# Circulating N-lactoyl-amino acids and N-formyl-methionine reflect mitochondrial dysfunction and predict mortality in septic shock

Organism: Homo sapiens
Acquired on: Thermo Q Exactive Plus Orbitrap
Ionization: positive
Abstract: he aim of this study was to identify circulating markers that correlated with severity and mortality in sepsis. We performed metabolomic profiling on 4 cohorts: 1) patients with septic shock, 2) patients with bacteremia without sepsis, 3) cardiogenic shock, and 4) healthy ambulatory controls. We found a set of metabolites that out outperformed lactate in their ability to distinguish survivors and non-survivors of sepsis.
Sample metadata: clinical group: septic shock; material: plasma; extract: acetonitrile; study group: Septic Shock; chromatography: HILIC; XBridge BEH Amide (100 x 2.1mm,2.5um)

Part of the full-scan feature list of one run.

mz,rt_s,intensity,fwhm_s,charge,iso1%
113.071,216,7.0e4,64,-,-
317.247,216,5.3e4,12,-,-
402.284,216,4.9e4,16,-,-
413.069,216,4.7e4,7,-,-
84.044,218,6.2e5,11,-,-
259.104,218,3.7e5,8,-,-
190.072,218,2.9e5,8,-,-
147.065,218,2.7e5,13,-,-
502.316,218,2.6e5,5,-,-
270.079,218,2.5e5,8,-,-
528.262,218,2.0e5,6,1,26
581.255,218,1.5e5,7,-,-
563.336,218,1.4e5,5,-,-
129.055,218,1.4e5,16,-,-
431.257,218,1.2e5,5,-,-
83.049,218,1.1e5,14,-,-
605.061,218,9.1e4,29,-,-
282.172,218,8.9e4,7,-,-
197.128,218,7.3e4,7,-,-
341.044,218,6.9e4,22,-,-
127.061,218,6.3e4,8,-,-
71.060,218,4.8e4,24,-,-
458.348,219,4.6e5,5,1,26
216.098,219,1.4e5,7,-,-
552.259,219,1.1e5,5,-,-
111.044,219,1.1e5,16,-,-
110.035,219,9.6e4,8,-,-
480.332,219,9.3e4,5,-,-
631.240,219,6.7e4,8,-,-
369.129,219,4.4e4,17,-,-
630.420,220,6.6e5,6,1,39
332.243,220,6.2e5,10,1,22
383.330,220,4.2e5,7,1,36
530.278,220,3.6e5,7,1,28
478.197,220,3.5e5,8,-,-
389.056,220,3.5e5,21,-,-
301.139,220,2.6e5,10,-,-
401.341,220,2.0e5,7,1,38
160.043,220,2.0e5,26,-,-
254.102,220,1.2e5,6,-,-
464.192,220,1.2e5,6,-,-
197.140,220,1.0e5,8,-,-
107.049,220,1.0e5,23,-,-
226.107,220,9.8e4,12,-,-
467.348,220,8.8e4,5,-,-
574.241,220,8.2e4,12,-,-
577.373,220,7.5e4,6,-,-
301.154,220,6.9e4,8,-,-
344.243,220,6.3e4,7,-,-
154.086,220,6.3e4,33,-,-
365.320,220,6.0e4,13,-,-
119.126,220,5.0e4,17,-,-
413.287,220,4.6e4,5,-,-
449.337,221,9.2e5,6,1,31
448.050,221,9.1e5,12,-,-
158.154,221,8.5e5,5,1,11
393.050,221,7.5e5,17,-,-
266.115,221,7.4e5,6,-,-
391.053,221,7.3e5,17,-,-
499.056,221,7.3e5,8,-,-
179.040,221,7.3e5,21,-,-
512.267,221,6.4e5,8,1,28
497.059,221,6.3e5,8,-,-
454.292,221,5.4e5,8,1,31
442.059,221,5.2e5,12,-,-
501.053,221,5.0e5,10,-,-
171.076,221,4.9e5,6,-,-
83.060,221,4.3e5,10,-,-
450.047,221,3.7e5,12,-,-
395.047,221,3.5e5,21,-,-
707.075,221,3.3e5,24,-,-
101.071,221,3.2e5,7,-,-
503.050,221,2.9e5,10,-,-
219.113,221,2.9e5,6,-,-
114.055,221,2.6e5,17,-,-
100.051,221,2.4e5,11,-,-
450.321,221,2.4e5,7,1,31
478.316,221,2.4e5,5,-,-
554.056,221,2.2e5,13,1,42
150.055,221,2.2e5,6,-,-
721.054,221,2.1e5,18,-,-
412.305,221,2.0e5,6,-,-
495.062,221,2.0e5,8,-,-
319.165,221,1.7e5,8,-,-
102.055,221,1.7e5,12,-,-
553.058,221,1.7e5,13,-,-
207.113,221,1.6e5,10,-,-
124.039,221,1.6e5,19,-,-
113.107,221,1.6e5,5,-,-
658.065,221,1.4e5,6,-,-
327.232,221,1.4e5,6,-,-
79.228,221,1.3e5,19,-,-
550.061,221,1.3e5,13,-,-
628.405,221,1.2e5,6,-,-
551.061,221,1.2e5,16,-,-
253.133,221,1.2e5,7,-,-
607.058,221,1.2e5,13,-,-
660.063,221,1.1e5,12,-,-
79.450,221,1.1e5,17,-,-
79.006,221,1.1e5,22,-,-
